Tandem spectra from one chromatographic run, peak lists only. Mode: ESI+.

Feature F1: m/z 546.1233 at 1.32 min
81.033 ... 16
199.976 ... 21
209.960 ... 8
235.976 ... 23
235.998 ... 16
250.013 ... 16
278.008 ... 100
291.016 ... 59
302.008 ... 8
304.023 ... 31

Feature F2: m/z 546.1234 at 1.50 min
81.033 ... 17
199.977 ... 22
209.961 ... 6
225.992 ... 7
235.976 ... 19
235.998 ... 13
250.013 ... 11
278.008 ... 100
291.016 ... 59
304.023 ... 32

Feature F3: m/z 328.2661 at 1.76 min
75.026 ... 100
98.984 ... 62
113.964 ... 37
117.073 ... 12
132.958 ... 11
158.974 ... 13
163.039 ... 12
181.989 ... 42
197.985 ... 25
286.220 ... 16

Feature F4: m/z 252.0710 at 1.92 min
59.049 ... 12
61.040 ... 7
101.060 ... 11
105.033 ... 6
120.057 ... 100
121.060 ... 8
149.023 ... 82
152.047 ... 19
163.075 ... 7
180.000 ... 7

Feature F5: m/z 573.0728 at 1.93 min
130.979 ... 5
172.018 ... 17
187.005 ... 5
189.021 ... 100
201.956 ... 5
207.031 ... 65
246.055 ... 5
275.059 ... 6
277.037 ... 7
345.028 ... 5

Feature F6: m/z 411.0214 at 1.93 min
200.201 ... 9
200.984 ... 19
201.956 ... 16
212.984 ... 6
218.995 ... 31
235.026 ... 24
237.005 ... 100
279.016 ... 7
287.020 ... 16
305.032 ... 32

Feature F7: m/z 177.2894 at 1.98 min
75.026 ... 23
92.052 ... 5
96.961 ... 4
101.996 ... 5
113.964 ... 7
118.032 ... 31
128.950 ... 5
136.043 ... 5
149.023 ... 100
150.027 ... 11

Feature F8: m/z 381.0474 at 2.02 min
130.979 ... 21
187.005 ... 34
189.021 ... 100
205.016 ... 14
207.031 ... 60

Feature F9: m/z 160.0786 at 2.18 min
72.937 ... 14
75.026 ... 32
92.052 ... 27
97.969 ... 24
113.964 ... 100
118.032 ... 54
127.979 ... 8
133.065 ... 10
136.042 ... 10
141.958 ... 15

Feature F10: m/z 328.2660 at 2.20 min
75.026 ... 100
93.037 ... 9
98.984 ... 56
113.964 ... 4
117.073 ... 13
181.990 ... 8
286.219 ... 17

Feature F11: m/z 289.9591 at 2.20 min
72.937 ... 11
97.969 ... 6
113.964 ... 100
127.979 ... 5
157.084 ... 18
197.948 ... 24
203.022 ... 6
215.960 ... 12
221.034 ... 5
249.028 ... 5

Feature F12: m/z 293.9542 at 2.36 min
111.007 ... 5
115.039 ... 21
129.018 ... 16
157.049 ... 100

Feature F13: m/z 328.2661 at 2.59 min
75.026 ... 100
93.036 ... 9
98.984 ... 58
111.968 ... 4
117.073 ... 14
286.219 ... 14

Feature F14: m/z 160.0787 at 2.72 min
56.942 ... 6
72.937 ... 12
75.026 ... 20
92.052 ... 16
97.969 ... 23
113.963 ... 100
118.032 ... 31
127.979 ... 6
133.065 ... 8
141.958 ... 13

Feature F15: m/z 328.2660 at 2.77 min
75.026 ... 100
93.036 ... 9
98.984 ... 77
111.968 ... 5
117.073 ... 15
286.219 ... 12
304.228 ... 8

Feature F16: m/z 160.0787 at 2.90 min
56.942 ... 7
72.937 ... 13
75.026 ... 21
92.052 ... 15
97.969 ... 28
113.964 ... 100
118.032 ... 31
127.979 ... 7
133.065 ... 6
141.959 ... 13

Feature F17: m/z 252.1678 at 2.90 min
105.034 ... 10
120.057 ... 100
121.061 ... 25
139.039 ... 14
149.023 ... 73
152.047 ... 9
152.949 ... 13
163.075 ... 14
170.961 ... 14
188.971 ... 23

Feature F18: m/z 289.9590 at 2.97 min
72.937 ... 11
113.964 ... 100
123.044 ... 14
135.044 ... 18
139.039 ... 15
157.083 ... 16
197.948 ... 26
203.022 ... 17
221.033 ... 12
249.028 ... 15

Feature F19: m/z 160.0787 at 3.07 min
56.942 ... 7
72.937 ... 14
75.026 ... 18
92.053 ... 14
97.969 ... 23
113.964 ... 100
118.032 ... 26
127.979 ... 7
133.065 ... 6
141.959 ... 13

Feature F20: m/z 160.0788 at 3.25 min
56.943 ... 7
72.937 ... 12
75.026 ... 22
92.053 ... 16
97.969 ... 22
113.964 ... 100
118.032 ... 33
127.979 ... 7
133.065 ... 7
141.959 ... 12

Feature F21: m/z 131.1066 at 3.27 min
72.937 ... 100
73.065 ... 54
75.026 ... 44
78.999 ... 11
84.081 ... 17
88.004 ... 15
90.948 ... 8
113.964 ... 88
115.964 ... 27
127.979 ... 5

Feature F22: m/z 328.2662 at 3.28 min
75.026 ... 100
89.042 ... 4
93.036 ... 4
98.984 ... 76
117.073 ... 16
246.863 ... 8
286.220 ... 14

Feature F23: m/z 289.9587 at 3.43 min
113.964 ... 100
123.044 ... 26
135.044 ... 27
137.059 ... 11
139.039 ... 26
157.083 ... 12
197.948 ... 26
203.024 ... 10
221.033 ... 22
249.028 ... 10

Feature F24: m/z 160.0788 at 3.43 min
56.942 ... 7
72.937 ... 13
75.026 ... 18
92.052 ... 16
97.969 ... 23
113.964 ... 100
118.032 ... 33
127.979 ... 7
133.065 ... 7
141.958 ... 13

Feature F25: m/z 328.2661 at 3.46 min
75.026 ... 100
93.037 ... 5
98.984 ... 72
117.073 ... 14
246.862 ... 9
286.219 ... 10

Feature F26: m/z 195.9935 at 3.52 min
81.033 ... 100
82.037 ... 12
109.028 ... 27
113.940 ... 23
113.963 ... 27
126.972 ... 13
137.060 ... 17
151.039 ... 12
154.967 ... 10
163.075 ... 29

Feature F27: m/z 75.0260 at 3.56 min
56.050 ... 39
56.965 ... 62
57.034 ... 21
58.029 ... 35
62.990 ... 53
75.026 ... 100

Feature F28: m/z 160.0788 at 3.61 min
56.942 ... 7
72.937 ... 12
75.026 ... 18
92.052 ... 15
97.969 ... 26
113.964 ... 100
118.032 ... 30
127.979 ... 7
133.065 ... 6
141.959 ... 13

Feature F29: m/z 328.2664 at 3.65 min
75.026 ... 100
93.037 ... 5
98.984 ... 72
117.073 ... 12
246.862 ... 9
286.220 ... 14
304.229 ... 5

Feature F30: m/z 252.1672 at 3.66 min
59.049 ... 20
101.060 ... 10
120.057 ... 100
121.028 ... 10
121.060 ... 11
149.023 ... 83
152.047 ... 9
163.075 ... 9
170.960 ... 9
212.036 ... 11

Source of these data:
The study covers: Aspergillaceae sp., Meruliaceae sp.
MS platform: Q Exactive Plus
Preparation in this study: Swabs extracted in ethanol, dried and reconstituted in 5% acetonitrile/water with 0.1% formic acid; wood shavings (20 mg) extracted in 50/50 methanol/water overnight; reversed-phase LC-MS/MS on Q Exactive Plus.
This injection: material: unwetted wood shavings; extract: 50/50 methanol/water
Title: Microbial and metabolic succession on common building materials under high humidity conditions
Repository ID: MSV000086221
